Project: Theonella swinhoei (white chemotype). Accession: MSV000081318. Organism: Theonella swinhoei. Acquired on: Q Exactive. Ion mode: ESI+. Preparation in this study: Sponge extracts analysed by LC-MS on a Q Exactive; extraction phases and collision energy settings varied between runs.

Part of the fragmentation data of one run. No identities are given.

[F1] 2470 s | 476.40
309.2784 999
310.2817 250
133.0860 143
315.1611 100
333.1720 54
355.0694 37
102.1282 33
311.2849 32
283.1321 28
117.0913 28
285.0092 27
177.1119 26
401.2239 24
316.1641 21

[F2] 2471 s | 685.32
175.1329 999
457.2639 606
233.1746 527
195.0839 415
157.1223 338
458.2671 252
389.1603 188
416.1462 180
291.2162 122
621.4196 98
679.4599 93
159.1380 92
563.3740 89
459.2659 86

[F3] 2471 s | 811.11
175.1330 999
227.2004 757
537.4886 498
233.1746 485
792.6553 470
355.0699 429
299.0617 364
197.1536 346
359.0282 290
285.0092 274
793.6596 270
748.6283 222
551.5026 221
538.4917 206

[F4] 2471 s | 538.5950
227.2005 999
233.1746 145
299.0614 132
481.8164 97
283.2610 76
425.8273 75
282.2788 72
495.8333 61
300.0619 52
355.0694 47
482.8174 44
285.0090 41
301.0593 40
407.8165 40

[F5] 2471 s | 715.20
227.2005 999
175.1329 596
233.1745 302
157.1223 281
355.0698 266
299.0616 232
285.0091 226
313.2734 170
359.0275 160
307.2632 158
283.2627 144
329.1767 127
228.2038 101
311.2937 101

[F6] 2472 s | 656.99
175.1329 999
195.0838 622
149.0233 550
430.2169 466
358.1955 461
389.1599 454
233.1745 413
157.1223 396
462.1888 391
227.2003 351
390.1661 318
228.2037 230
171.1379 214
172.1412 122

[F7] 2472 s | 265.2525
95.0860 999
81.0704 829
83.0861 819
69.0706 776
109.1015 656
97.1016 631
57.0707 518
164.9845 432
71.0862 407
98.9846 407
135.1168 405
67.0549 392
121.1014 389
123.1171 303

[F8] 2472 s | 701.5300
457.2641 999
233.1745 348
458.2671 314
389.1599 215
227.2003 204
261.2210 200
195.0838 186
355.0695 134
228.2039 111
416.1467 100
285.0092 99
291.2161 93
459.2657 90
299.0611 83

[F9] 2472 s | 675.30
175.1328 999
430.2168 706
462.1887 559
233.1746 484
195.0838 378
157.1222 367
358.1952 360
389.1605 249
431.2201 240
390.1663 205
463.1920 198
381.0280 176
149.0233 151
406.1263 121

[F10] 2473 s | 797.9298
175.1329 999
233.1745 500
299.0612 401
355.0693 279
795.5446 271
285.0090 249
359.0279 231
227.2003 195
737.5021 181
307.2624 157
679.4590 156
621.4188 148
563.3745 145
291.2163 135

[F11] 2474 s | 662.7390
233.1745 999
291.2161 225
353.2115 223
307.2625 192
354.2097 183
234.1783 152
355.0677 118
313.2733 117
563.3752 110
285.0087 104
425.3121 101
251.1840 101
621.4194 95
447.2938 95

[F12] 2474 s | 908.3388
233.1745 999
299.0611 366
355.0683 318
291.2158 226
307.2620 222
354.2083 211
285.0093 198
592.4351 176
359.0272 166
353.2098 119
313.2728 116
259.1686 76
853.5873 76
215.1632 76

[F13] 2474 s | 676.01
175.1329 999
430.2169 709
462.1889 522
233.1746 461
195.0838 366
157.1223 360
358.1955 354
149.0233 299
431.2195 258
389.1598 239
390.1656 203
463.1916 197
381.0277 171
291.2155 111

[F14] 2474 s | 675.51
175.1328 999
430.2168 690
462.1886 540
233.1745 470
157.1223 373
195.0839 368
358.1954 359
431.2206 242
389.1598 236
463.1912 184
381.0272 177
149.0233 174
390.1662 171
406.1255 108

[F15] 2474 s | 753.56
175.1328 999
233.1743 458
157.1223 377
355.0693 360
285.0092 290
359.0281 197
679.4601 138
299.0607 137
227.1997 132
199.1689 130
447.2920 116
291.2154 114
307.2621 110
505.3378 110

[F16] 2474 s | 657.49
149.0233 999
175.1329 911
195.0838 884
389.1598 662
358.1956 562
430.2167 549
462.1898 413
390.1663 398
233.1746 359
157.1223 334
227.2002 240
193.0683 161
463.1925 154
359.1979 151

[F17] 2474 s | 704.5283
233.1745 999
355.0694 497
511.2184 424
458.2674 322
702.4835 317
261.2211 301
285.0090 273
291.2159 271
457.2642 263
621.4181 244
679.4598 231
363.9401 230
359.0279 218
505.3344 216

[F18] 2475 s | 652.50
227.2004 999
171.1379 836
228.2038 169
199.1692 149
172.1413 94
175.1328 29
200.1727 23
233.1754 14
229.2074 11

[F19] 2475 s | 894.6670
233.1746 999
355.0703 313
795.5433 296
679.4570 272
853.5867 253
737.5050 245
621.4165 210
291.2159 199
447.2929 177
505.3347 172
563.3755 157
307.2625 147
285.0090 125
796.5455 113

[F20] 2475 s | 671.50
175.1328 999
233.1745 485
227.2004 466
157.1222 410
283.2626 259
149.0233 201
176.1363 104
285.0085 102
159.1377 98
355.0684 89
291.2164 88
234.1773 71
621.4176 70
299.0606 63

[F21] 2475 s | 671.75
175.1329 999
233.1745 461
227.2004 402
157.1223 393
430.2173 315
149.0234 281
462.1896 205
283.2623 194
176.1359 132
285.0095 119
291.2170 111
355.0680 107
195.0834 94
358.1954 92

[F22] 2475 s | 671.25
175.1329 999
227.2004 453
233.1746 427
157.1223 357
283.2628 232
149.0233 227
291.2166 106
159.1379 104
355.0688 104
176.1363 102
299.0619 87
621.4165 84
285.0095 83
563.3730 77

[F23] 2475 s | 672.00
175.1329 999
430.2168 610
462.1886 552
233.1747 437
227.2004 389
157.1223 352
358.1959 271
195.0838 251
149.0234 211
389.1599 206
283.2629 192
381.0284 161
390.1682 121
176.1366 103

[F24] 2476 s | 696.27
227.2004 999
171.1379 788
228.2038 151
175.1329 105
172.1413 80
233.1745 55
157.1222 42
199.1692 26
309.2780 20
255.2314 19
285.0099 15
355.0688 15
299.0615 15
563.3768 10

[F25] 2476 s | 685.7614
233.1745 999
457.2637 884
195.0839 350
458.2664 287
389.1599 285
291.2160 259
416.1465 186
355.0694 166
679.4612 153
234.1779 143
349.2583 115
621.4167 115
390.1625 113
358.1978 109

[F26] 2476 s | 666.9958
233.1745 999
359.0278 309
291.2162 264
355.0693 237
354.2091 218
299.0612 192
285.0092 173
227.2008 162
349.2566 125
234.1776 125
505.3345 125
367.2674 115
307.2635 112
563.3765 111

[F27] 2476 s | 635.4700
227.2005 999
171.1379 769
228.2038 155
199.1693 154
172.1413 96
175.1329 50
353.2663 37
157.1223 27
133.0861 27
200.1726 22
233.1747 20
307.2639 19
229.2065 14
299.0621 13

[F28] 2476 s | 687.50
175.1329 999
233.1747 545
157.1223 360
291.2166 145
679.4587 111
159.1380 100
458.2670 96
195.0840 96
355.0701 93
176.1362 87
563.3774 76
285.0096 72
621.4200 68
505.3351 67

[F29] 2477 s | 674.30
175.1328 999
430.2170 964
462.1892 705
358.1954 468
195.0838 466
233.1744 454
149.0233 438
157.1223 336
389.1600 320
227.2005 315
431.2195 273
390.1659 253
381.0276 241
463.1923 203

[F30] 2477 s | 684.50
175.1328 999
233.1744 531
457.2643 487
157.1223 371
195.0839 304
389.1599 159
458.2674 158
416.1469 139
291.2166 131
176.1363 118
358.1952 76
159.1380 75
355.0673 69
359.0283 64

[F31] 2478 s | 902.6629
233.1745 999
603.5337 739
621.3098 477
265.2519 360
282.2787 316
604.5373 308
307.2624 295
359.0277 277
355.0689 260
247.2417 258
291.2156 226
299.0608 213
285.0093 185
622.3121 181

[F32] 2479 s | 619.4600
175.1329 999
233.1745 562
307.2629 319
355.0691 191
285.0092 164
184.0732 144
282.2788 138
299.0611 134
176.1362 105
291.2163 105
177.1120 104
617.4650 94
505.3335 92
359.0273 85

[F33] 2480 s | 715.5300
227.2002 999
175.1329 788
233.1746 386
157.1223 326
299.0612 270
285.0089 244
355.0690 232
359.0286 197
307.2624 171
228.2033 104
176.1360 102
356.0699 101
313.2734 95
311.2956 88

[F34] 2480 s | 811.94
175.1329 999
227.2005 692
233.1746 515
355.0695 465
197.1536 351
359.0283 285
285.0089 280
299.0619 236
307.2626 224
621.4170 185
679.4583 180
792.6572 169
563.3748 163
356.0704 160

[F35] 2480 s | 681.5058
233.1746 999
227.2004 456
457.2638 324
291.2163 227
355.0694 145
234.1777 135
389.1597 122
484.1707 118
301.1407 114
679.4595 112
285.0090 109
367.2679 101
195.0838 101
359.0274 95

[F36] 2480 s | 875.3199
233.1746 999
355.0698 461
227.2005 453
853.5859 295
285.0094 290
307.2632 287
795.5435 280
291.2157 280
563.3745 238
621.4143 233
679.4609 233
737.4999 231
282.2793 208
505.3324 202

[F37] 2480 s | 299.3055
83.0861 999
97.1017 946
69.0706 862
95.0860 581
81.0705 498
57.0707 484
135.1169 440
111.1171 439
71.0863 387
121.1014 385
109.1015 360
114.0916 341
149.1325 312
100.0761 311

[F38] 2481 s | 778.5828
499.3892 999
175.1329 961
233.1746 482
355.0695 427
359.0281 336
299.0613 333
285.0092 332
307.2630 171
679.4604 142
737.4998 141
356.0703 131
505.3341 118
621.4195 115
363.9403 115

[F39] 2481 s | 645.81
175.1329 999
261.2211 721
157.1223 410
233.1742 398
307.2628 217
285.0096 195
355.0700 178
299.0614 161
149.0233 161
262.2241 152
359.0281 110
621.4216 102
505.3341 101
447.2921 99

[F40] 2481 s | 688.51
175.1328 999
233.1746 533
157.1223 328
291.2164 125
176.1362 103
159.1380 90
149.0234 89
355.0692 80
234.1777 72
299.0614 69
349.2587 64
285.0092 64
309.2266 60
251.1850 59

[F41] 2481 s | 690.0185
233.1745 999
291.2162 256
679.4595 193
563.3763 177
621.4191 162
505.3338 158
355.0696 124
234.1780 122
447.2912 116
309.2267 115
367.2674 105
349.2584 103
251.1850 89
299.0614 84

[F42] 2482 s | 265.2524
69.0705 999
95.0860 972
83.0860 893
97.1016 860
81.0704 766
109.1015 678
57.0707 499
135.1169 469
121.1013 398
67.0549 377
123.1169 319
164.9843 316
265.2519 309
111.1170 302

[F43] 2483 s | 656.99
149.0233 999
175.1328 782
195.0837 628
227.2004 541
430.2166 423
389.1597 406
358.1954 367
228.2039 352
157.1223 341
233.1745 335
171.1378 306
462.1893 301
390.1662 254
172.1412 211

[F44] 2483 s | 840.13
175.1329 999
355.0695 532
233.1744 436
285.0095 393
299.0613 368
737.5018 355
621.4182 304
359.0286 293
227.1999 285
679.4594 283
563.3766 249
447.2923 234
505.3346 232
795.5434 228

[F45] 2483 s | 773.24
175.1329 999
233.1746 528
355.0695 481
285.0095 354
359.0279 274
307.2627 183
227.2006 175
299.0611 159
356.0704 157
199.1694 133
737.5027 130
679.4589 115
282.2793 113
357.0683 113

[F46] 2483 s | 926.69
233.1745 999
227.2004 960
199.1692 825
355.0692 314
363.9400 254
291.2164 232
285.0087 171
282.2792 170
367.2690 167
359.0278 160
299.0610 153
356.0716 152
234.1783 152
307.2629 149

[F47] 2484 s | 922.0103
355.0695 999
233.1746 768
354.2088 652
285.0093 610
307.2626 467
299.0609 454
356.0689 383
359.0262 300
353.2108 291
282.2784 255
313.2737 240
592.4421 205
355.2114 187
649.6071 157

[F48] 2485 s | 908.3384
233.1744 999
299.0611 419
354.2090 298
355.0687 246
291.2156 240
307.2630 206
359.0279 178
285.0089 177
592.4411 167
234.1776 150
353.2112 147
737.5012 145
853.5914 139
313.2728 139

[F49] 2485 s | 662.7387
233.1745 999
353.2116 767
354.2097 619
355.0697 236
291.2156 219
284.2940 177
307.2626 170
563.3768 169
621.4184 169
359.0277 158
285.0091 151
501.0184 139
309.2264 138
505.3350 138

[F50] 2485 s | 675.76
175.1328 999
157.1223 399
430.2170 398
233.1746 383
462.1885 349
149.0233 345
195.0837 248
358.1950 226
389.1601 168
390.1652 133
431.2201 126
381.0276 112
176.1366 109
159.1380 103

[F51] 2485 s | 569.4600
368.3519 999
311.2941 315
369.3552 295
123.1170 158
312.2972 75
394.3674 49
284.2944 47
227.2005 47
370.3584 44
175.1329 35
285.2979 35
133.0859 24
395.3691 20
157.1224 17

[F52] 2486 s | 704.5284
233.1746 999
355.0699 250
291.2162 249
679.4595 212
621.4179 171
359.0282 158
285.0093 157
505.3355 153
563.3770 147
458.2682 134
234.1779 131
447.2922 126
261.2214 124
363.9394 120

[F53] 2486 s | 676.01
175.1329 999
233.1746 433
430.2168 425
157.1223 391
149.0234 340
462.1889 285
195.0838 235
358.1955 225
431.2199 155
389.1599 130
390.1656 118
463.1919 111
291.2157 96
381.0277 94

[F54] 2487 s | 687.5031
233.1746 999
291.2164 296
458.2679 220
457.2642 171
355.0701 164
679.4586 125
234.1779 123
349.2574 116
251.1850 111
309.2270 103
195.0839 96
299.0612 94
285.0096 89
462.1887 82

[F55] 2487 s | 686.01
175.1329 999
233.1747 463
157.1224 373
457.2647 356
195.0839 212
458.2689 139
679.4611 119
389.1600 118
416.1471 115
291.2165 101
176.1361 95
355.0704 88
505.3355 85
159.1381 84

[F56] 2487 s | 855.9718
233.1746 999
299.0614 727
355.0694 690
227.2002 633
853.5831 624
285.0091 519
307.2627 514
359.0284 440
353.2130 318
737.5007 298
679.4614 285
282.2792 265
563.3748 260
197.1539 259

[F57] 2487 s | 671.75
175.1328 999
227.2002 553
149.0232 429
233.1744 387
157.1222 323
430.2173 173
283.2621 152
462.1886 145
355.0697 145
285.0095 136
299.0609 120
176.1362 113
291.2156 98
159.1380 87

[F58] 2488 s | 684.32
175.1329 999
457.2641 531
233.1745 492
157.1223 346
195.0839 307
389.1595 208
458.2676 189
416.1471 150
291.2164 133
355.0702 83
159.1381 80
176.1363 79
358.1955 77
359.0290 75

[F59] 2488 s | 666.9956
233.1744 999
359.0281 411
299.0612 293
354.2095 280
355.0689 270
285.0090 233
291.2164 213
307.2615 181
227.2002 154
360.0299 152
353.2116 141
621.4169 140
234.1782 137
309.2794 135

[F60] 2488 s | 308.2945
95.0860 999
69.0706 944
81.0705 756
83.0861 736
97.1017 609
109.1016 554
72.0451 490
57.0707 454
67.0550 403
73.0655 387
55.0551 343
123.1171 337
71.0863 323
111.1171 286

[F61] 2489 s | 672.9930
430.2168 999
462.1890 713
227.2003 478
233.1746 454
195.0839 306
358.1955 299
381.0280 272
389.1602 224
431.2198 219
463.1928 196
437.0904 192
390.1667 178
406.1268 164
355.0704 125

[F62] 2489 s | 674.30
175.1329 999
430.2169 844
462.1891 659
149.0234 628
233.1746 503
227.2004 452
195.0838 436
358.1954 424
157.1223 371
389.1599 291
431.2197 277
390.1663 241
381.0277 220
463.1921 209

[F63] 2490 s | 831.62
175.1330 999
233.1747 532
282.2789 499
359.0281 414
355.0690 346
307.2632 339
247.2419 311
299.0614 273
285.0090 270
455.3998 259
265.2521 251
353.2119 180
227.1999 176
360.0287 161

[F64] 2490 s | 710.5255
233.1746 999
355.0695 394
592.4385 355
354.2090 302
285.0093 264
359.0279 262
291.2161 234
299.0612 193
307.2632 174
391.3354 158
282.2792 154
356.0700 153
353.2112 150
593.4434 132

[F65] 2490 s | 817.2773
175.1329 999
233.1746 544
282.2787 442
359.0277 308
247.2420 246
299.0610 236
355.0695 234
307.2627 203
285.0092 199
265.2517 186
737.5011 171
291.2163 147
679.4590 147
505.3351 132

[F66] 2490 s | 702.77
175.1329 999
233.1746 596
157.1223 330
457.2641 285
291.2162 151
261.2211 138
458.2671 107
176.1362 96
159.1379 90
679.4599 85
355.0695 80
621.4178 79
195.0838 78
234.1779 69

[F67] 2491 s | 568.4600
368.3519 999
369.3551 280
311.2939 274
123.1170 167
284.2944 67
312.2974 65
394.3676 50
568.4576 50
285.2978 49
370.3581 34
227.2004 30
328.3209 20
175.1331 20
395.3703 16

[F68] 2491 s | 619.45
175.1329 999
233.1743 508
307.2625 224
355.0687 187
282.2790 179
184.0732 157
285.0089 155
299.0611 121
291.2158 115
617.4605 114
359.0275 109
176.1362 99
247.2417 95
563.3754 89

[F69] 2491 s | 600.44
175.1329 999
233.1746 396
307.2629 247
195.0836 232
358.1957 221
430.2171 216
462.1890 190
389.1605 165
299.0612 161
282.2787 154
285.0091 143
390.1662 138
355.0699 132
359.0271 128

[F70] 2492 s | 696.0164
227.2004 999
233.1745 956
291.2159 227
309.2784 192
255.2313 173
228.2038 169
234.1779 152
355.0688 122
367.2694 117
251.1847 105
349.2570 97
425.3101 93
563.3757 85
309.2256 81

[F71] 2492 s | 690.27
175.1328 999
233.1744 476
157.1223 339
291.2159 109
159.1380 91
355.0691 84
176.1364 83
621.4205 72
234.1778 71
679.4611 68
299.0616 58
173.1174 57
149.0235 57
447.2924 56

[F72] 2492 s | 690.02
175.1328 999
233.1745 457
157.1223 351
291.2159 126
176.1363 105
159.1379 99
679.4626 68
621.4167 68
251.1852 63
285.0087 59
234.1778 57
367.2692 57
563.3747 57
173.1175 56

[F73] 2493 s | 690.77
175.1328 999
233.1744 483
157.1222 354
291.2162 109
159.1380 102
176.1361 100
234.1781 84
679.4568 74
355.0688 73
285.0089 71
299.0606 61
149.0233 57
563.3721 57
367.2679 52

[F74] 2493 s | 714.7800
175.1328 999
233.1744 552
227.2002 443
157.1222 364
359.0277 131
291.2161 129
355.0687 101
176.1360 100
299.0609 93
285.0093 92
679.4580 76
159.1377 73
173.1176 68
563.3774 67

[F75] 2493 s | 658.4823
430.2168 999
195.0838 810
358.1956 709
462.1887 663
233.1744 658
389.1602 594
390.1656 511
431.2195 377
463.1913 295
227.2004 270
284.2946 266
355.0694 256
381.0272 208
357.1881 197

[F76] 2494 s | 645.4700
175.1328 999
261.2211 616
157.1221 407
233.1738 322
149.0234 312
355.0688 209
285.0084 194
299.0612 190
359.0280 152
283.2614 136
227.2001 123
135.1169 120
307.2618 118
159.1379 107

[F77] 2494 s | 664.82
175.1329 999
233.1746 432
157.1224 409
353.2118 192
354.2101 185
359.0280 170
355.0695 150
285.0093 146
299.0614 125
501.0183 95
159.1381 94
291.2164 92
563.3766 85
505.3323 84

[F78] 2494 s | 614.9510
613.4282 999
175.1328 147
282.2788 116
233.1745 62
247.2418 60
227.2003 58
285.0090 52
334.1696 51
355.0694 48
265.2523 48
283.2838 45
357.0677 42
307.2628 42
287.0067 37

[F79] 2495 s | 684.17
175.1329 999
457.2642 684
233.1746 547
195.0839 374
157.1223 342
389.1599 229
458.2674 209
416.1473 183
291.2164 119
359.0280 100
355.0696 95
358.1959 91
159.1379 88
285.0093 85

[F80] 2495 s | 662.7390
233.1746 999
353.2119 406
354.2103 268
355.0699 247
291.2164 240
359.0281 187
285.0095 182
307.2628 168
563.3765 158
284.2945 147
621.4186 147
299.0612 142
501.0186 138
447.2919 133

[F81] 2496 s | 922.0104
355.0697 999
233.1746 877
285.0094 513
354.2098 430
592.4408 381
359.0279 348
307.2627 336
299.0614 297
356.0701 295
291.2157 208
353.2117 195
311.2941 192
649.6125 185
313.2716 170

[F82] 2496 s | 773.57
175.1328 999
233.1744 469
355.0695 452
285.0091 357
359.0277 283
307.2627 236
299.0610 161
356.0698 159
227.2004 156
737.5017 137
679.4592 123
621.4158 122
282.2793 116
291.2161 112

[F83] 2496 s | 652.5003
171.1379 999
227.2004 969
59.0499 230
228.2038 167
172.1412 117
57.0707 47
57.0343 44
87.0446 39
117.0912 38
115.0755 28
89.0603 25
199.1689 20
99.0811 18
71.0862 14

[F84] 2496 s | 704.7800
175.1328 999
233.1745 500
157.1223 351
291.2161 124
679.4601 110
505.3338 95
176.1363 93
621.4185 92
159.1381 92
447.2925 92
563.3766 80
355.0692 79
261.2213 69
234.1778 61

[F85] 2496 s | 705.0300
175.1328 999
233.1745 496
157.1222 336
291.2161 120
176.1362 120
679.4603 117
621.4169 110
563.3762 103
505.3334 97
159.1378 88
447.2927 83
355.0692 80
261.2213 70
511.2174 68

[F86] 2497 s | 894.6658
233.1745 999
355.0694 850
285.0095 474
307.2627 361
737.4999 355
795.5457 322
853.5887 312
679.4604 285
359.0277 268
291.2159 259
621.4175 246
356.0702 245
505.3331 229
563.3751 223

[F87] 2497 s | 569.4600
368.3518 999
311.2939 297
369.3551 292
123.1170 156
312.2973 75
370.3583 48
394.3668 44
175.1329 42
227.2002 40
284.2939 25
328.3202 24
124.1201 18
133.0858 18
157.1224 16

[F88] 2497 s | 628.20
355.0695 999
285.0092 854
299.0613 558
359.0278 449
223.0635 403
227.2003 370
356.0699 341
225.0425 247
286.0096 197
357.0674 176
360.0281 137
175.1329 133
300.0619 130
282.2788 121

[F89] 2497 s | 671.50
175.1328 999
227.2002 798
233.1743 451
157.1223 395
149.0232 384
355.0695 356
285.0098 266
299.0609 208
359.0280 182
283.2628 116
176.1362 113
356.0702 107
228.2037 99
361.0257 95

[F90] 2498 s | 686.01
175.1329 999
233.1745 488
457.2640 476
157.1222 416
195.0839 323
458.2652 188
389.1599 147
416.1483 120
359.0271 106
159.1378 98
176.1363 96
355.0688 95
291.2164 88
234.1778 85

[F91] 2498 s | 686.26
175.1328 999
233.1745 435
157.1223 410
457.2635 285
195.0838 228
458.2653 136
416.1456 127
176.1363 103
291.2165 100
389.1593 93
159.1383 87
355.0677 81
285.0089 77
234.1779 75
